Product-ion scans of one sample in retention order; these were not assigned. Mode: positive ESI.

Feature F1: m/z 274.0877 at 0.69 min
BEGIN PEAKS
138.0273  5
195.0586  6
198.0258  4
213.0529  4
215.0670  6
216.0397  12
226.0254  5
241.0498  3
244.0374  16
258.0538  8
259.0625  78
260.0659  13
274.0879  100
END PEAKS

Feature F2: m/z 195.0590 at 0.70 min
BEGIN PEAKS
83.0114  5
110.0284  25
123.0023  16
138.0286  100
139.0317  6
195.0589  28
END PEAKS

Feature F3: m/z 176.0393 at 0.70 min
BEGIN PEAKS
80.9839  100
81.9873  4
92.0032  5
94.0188  5
107.0295  19
120.0397  5
125.0073  10
130.0265  11
131.0332  12
132.0416  10
133.0140  5
144.0443  41
145.0482  7
146.0597  8
173.0506  6
174.0603  72
176.0394  5
END PEAKS

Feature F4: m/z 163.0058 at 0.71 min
BEGIN PEAKS
88.9911  100
89.9942  7
94.0202  12
105.0004  8
106.0230  7
107.0126  7
107.0287  10
116.9927  29
118.0225  7
120.0410  10
122.0197  20
123.0271  18
133.0143  12
134.0211  15
135.0062  28
136.0384  21
147.0323  9
147.9854  9
148.0392  24
148.9919  10
149.0477  13
161.0383  35
END PEAKS

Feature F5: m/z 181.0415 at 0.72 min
BEGIN PEAKS
93.0096  10
94.0176  11
108.0008  38
109.0105  18
110.0282  26
112.9915  17
121.0380  14
122.0199  43
123.0025  24
123.0270  42
123.9985  10
133.0122  19
134.0217  14
135.0513  9
136.0377  26
137.0442  16
138.0286  100
147.0319  14
162.0570  12
163.0278  13
179.0609  10
181.0419  39
END PEAKS

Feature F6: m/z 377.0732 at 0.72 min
BEGIN PEAKS
83.9958  15
86.0474  16
110.0273  13
135.0060  21
138.0292  24
144.9909  16
163.0060  100
164.0075  20
166.0209  12
168.0686  12
181.0407  18
195.0597  95
196.0639  13
215.0289  20
216.0966  12
218.0902  9
254.9969  10
330.1182  25
358.1149  12
360.1321  10
375.1475  16
377.0706  17
END PEAKS

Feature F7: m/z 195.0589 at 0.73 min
BEGIN PEAKS
83.0115  6
110.0285  24
123.0026  13
138.0287  100
139.0314  6
195.0591  30
END PEAKS

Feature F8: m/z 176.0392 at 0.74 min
BEGIN PEAKS
80.9839  60
92.0023  5
107.0290  22
120.0398  4
125.0073  11
130.0253  12
131.0335  17
132.0420  9
144.0443  49
145.0486  6
146.0599  10
173.0514  9
174.0596  100
END PEAKS

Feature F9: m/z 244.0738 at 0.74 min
BEGIN PEAKS
86.0476  4
108.0010  89
109.0067  8
113.0646  5
120.0403  5
122.0201  21
123.0037  100
124.0074  7
134.0222  8
141.0670  6
244.0744  94
END PEAKS

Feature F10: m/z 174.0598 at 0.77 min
BEGIN PEAKS
80.9842  10
92.0028  4
93.0109  3
94.0187  3
107.0295  17
115.0125  2
125.0070  9
130.0258  8
131.0340  11
132.0419  8
144.0444  46
145.0495  5
146.0597  10
174.0598  100
END PEAKS

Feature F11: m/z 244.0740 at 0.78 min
BEGIN PEAKS
108.0010  92
109.0068  9
122.0192  21
123.0037  90
124.0079  10
126.0145  6
134.0215  8
141.0654  6
225.1350  5
244.0742  100
END PEAKS

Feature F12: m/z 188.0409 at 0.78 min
BEGIN PEAKS
91.0071  23
105.9847  10
115.0125  45
116.0153  12
117.0160  16
118.0236  78
130.0272  13
132.0423  10
133.0133  10
142.0280  37
143.0360  100
144.0441  49
145.0456  9
146.0231  38
147.0299  8
155.0252  6
160.0418  22
160.0778  14
170.0268  16
172.0444  22
186.0624  7
188.0429  48
END PEAKS

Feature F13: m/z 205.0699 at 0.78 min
BEGIN PEAKS
107.0295  9
108.0126  8
115.0125  24
117.0171  20
118.0239  100
119.0269  8
126.9998  29
130.0254  21
132.0421  34
134.0229  9
142.0288  26
143.0366  46
144.0439  52
145.0455  8
146.0241  95
147.0276  10
148.0384  7
159.0588  21
160.0430  8
162.0577  7
170.0281  19
188.0410  18
END PEAKS

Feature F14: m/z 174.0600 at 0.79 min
BEGIN PEAKS
80.9839  8
92.0033  3
93.0104  3
94.0185  5
107.0295  16
115.0129  3
125.0071  9
130.0261  9
131.0338  12
132.0420  8
144.0443  45
145.0494  5
146.0607  8
148.0403  3
174.0598  100
END PEAKS

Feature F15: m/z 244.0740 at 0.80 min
BEGIN PEAKS
108.0010  89
109.0063  8
122.0195  21
123.0036  100
124.0071  6
126.0153  9
134.0217  6
141.0653  5
244.0741  97
END PEAKS

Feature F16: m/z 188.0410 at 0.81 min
BEGIN PEAKS
91.0068  21
93.0107  10
115.0130  53
116.0179  10
117.0155  28
118.0237  100
130.0248  11
132.0414  18
133.0146  11
142.0290  33
143.0359  89
144.0439  58
145.0483  22
146.0240  43
147.0274  12
158.0520  9
160.0424  31
170.0289  21
171.0307  9
172.0441  10
186.0629  10
188.0410  73
END PEAKS

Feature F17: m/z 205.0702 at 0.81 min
BEGIN PEAKS
91.0075  11
107.0287  8
108.0115  25
115.0123  18
117.0167  15
118.0237  100
126.9991  33
130.0263  23
132.0416  32
134.0215  9
142.0280  22
143.0362  48
144.0437  45
145.0432  7
146.0238  88
147.0297  11
148.0401  9
159.0587  17
160.0403  11
162.0575  11
170.0275  19
188.0413  16
END PEAKS

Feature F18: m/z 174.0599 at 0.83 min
BEGIN PEAKS
80.9836  10
92.0032  4
93.0099  4
94.0191  4
107.0293  17
115.0120  4
125.0069  10
130.0264  11
131.0336  13
132.0417  8
144.0442  49
145.0486  6
146.0604  10
148.0397  5
174.0599  100
END PEAKS

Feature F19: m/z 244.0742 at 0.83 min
BEGIN PEAKS
108.0011  90
109.0064  9
122.0195  22
123.0037  100
124.0076  6
126.0152  7
134.0213  6
244.0743  94
END PEAKS

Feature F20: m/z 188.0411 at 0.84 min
BEGIN PEAKS
91.0076  9
95.9977  9
115.0123  30
117.0171  12
118.0240  42
122.0179  7
130.0256  8
132.0408  10
133.0150  15
142.0280  34
143.0358  36
144.0441  35
145.0383  11
146.0232  23
146.0466  11
147.0289  10
148.0388  8
160.0419  36
160.0784  12
162.0592  7
170.0277  18
188.0410  100
END PEAKS

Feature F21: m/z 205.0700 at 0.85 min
BEGIN PEAKS
108.0120  35
115.0125  21
117.0164  23
118.0239  100
126.9995  40
130.0258  23
132.0414  42
133.0137  19
134.0211  31
142.0284  35
143.0363  32
144.0443  46
146.0240  100
146.0590  23
147.0310  24
148.0401  28
158.0615  14
159.0574  24
160.0421  23
162.0576  33
170.0276  19
174.0583  15
END PEAKS

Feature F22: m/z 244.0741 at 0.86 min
BEGIN PEAKS
108.0009  88
109.0063  7
122.0196  20
123.0038  100
124.0070  7
126.0153  8
134.0218  8
244.0741  94
END PEAKS

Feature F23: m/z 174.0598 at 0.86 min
BEGIN PEAKS
80.9839  8
91.0073  2
92.0032  4
93.0100  4
94.0187  4
95.9980  2
103.0093  2
106.0213  2
107.0295  16
115.0120  2
125.0067  9
130.0263  10
131.0333  11
132.0418  8
144.0443  43
145.0493  5
146.0604  9
148.0397  4
172.0452  3
174.0599  100
END PEAKS

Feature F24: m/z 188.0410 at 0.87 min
BEGIN PEAKS
91.0056  10
96.0022  8
115.0119  32
117.0179  14
118.0245  32
128.0110  16
130.0275  9
132.0423  18
133.0137  11
134.0218  11
142.0284  22
143.0360  22
144.0425  16
145.0440  8
146.0237  27
147.0308  9
159.0339  7
160.0425  34
160.0773  9
170.0284  22
186.0598  8
188.0410  100
END PEAKS

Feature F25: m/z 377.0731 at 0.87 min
BEGIN PEAKS
95.9980  9
110.0288  30
134.0227  8
135.0053  18
136.0224  9
138.0295  10
144.9920  11
156.0417  26
163.0055  100
164.0114  8
180.0338  9
186.0649  8
188.0415  11
189.0336  11
195.0590  85
196.0587  9
197.1007  10
213.0958  11
215.0278  20
375.1504  19
375.1846  12
377.0731  11
END PEAKS

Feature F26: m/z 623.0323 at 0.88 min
BEGIN PEAKS
163.0062  13
287.9301  4
289.9242  5
331.9380  12
351.9463  7
353.9384  4
393.9609  20
395.9563  6
413.9669  14
415.9615  17
455.9792  17
457.9764  6
475.9875  16
477.9833  34
478.9830  4
540.0016  96
541.0027  10
558.0148  34
623.0316  100
END PEAKS

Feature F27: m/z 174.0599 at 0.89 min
BEGIN PEAKS
80.9842  8
92.0030  4
93.0104  4
94.0197  3
95.9993  2
103.0102  2
107.0297  18
115.0130  3
120.0409  3
125.0066  9
130.0261  9
131.0336  11
132.0412  9
133.0141  2
134.0242  2
144.0440  43
145.0494  5
146.0240  2
146.0608  9
148.0389  4
172.0457  2
174.0598  100
END PEAKS

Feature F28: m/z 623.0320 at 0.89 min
BEGIN PEAKS
163.0055  14
195.0589  4
289.9250  7
331.9388  9
333.9333  4
351.9437  7
393.9601  14
413.9670  8
415.9640  11
455.9796  14
475.9867  18
477.9832  30
478.9832  5
540.0028  94
541.0048  9
558.0132  31
623.0320  100
END PEAKS

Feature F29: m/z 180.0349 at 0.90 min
BEGIN PEAKS
88.9912  65
91.0081  20
107.0285  38
108.0009  20
116.9918  79
120.0396  20
121.0374  20
122.0189  34
123.0270  38
132.0425  34
133.0136  22
134.0222  23
135.0064  100
136.0376  24
138.0278  28
144.9921  30
147.0320  23
148.0380  20
162.0584  20
163.0048  90
178.0555  28
178.0936  24
END PEAKS

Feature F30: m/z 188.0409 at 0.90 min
BEGIN PEAKS
96.0008  16
115.0134  28
117.0148  10
118.0241  19
128.0119  43
131.0338  12
132.0401  13
133.0153  13
134.0222  16
140.1048  14
142.0266  26
143.0341  13
144.0442  25
145.0408  11
146.0244  32
147.0332  15
148.0414  11
159.0388  11
160.0410  43
162.0580  11
186.0607  12
188.0421  100
END PEAKS

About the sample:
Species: Paenibacillus peoriae
Mass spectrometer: impact HD
Preparation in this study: Extraction with 50% methanol-water; UPLC with Kinetex 1.7 um C18 column (50x2.1 mm); Bruker Maxis Impact Q-TOF, ESI positive mode, MS/MS.
Extract: 50% methanol in water
Time: day 2
Material: ground coffee culture extract
Study: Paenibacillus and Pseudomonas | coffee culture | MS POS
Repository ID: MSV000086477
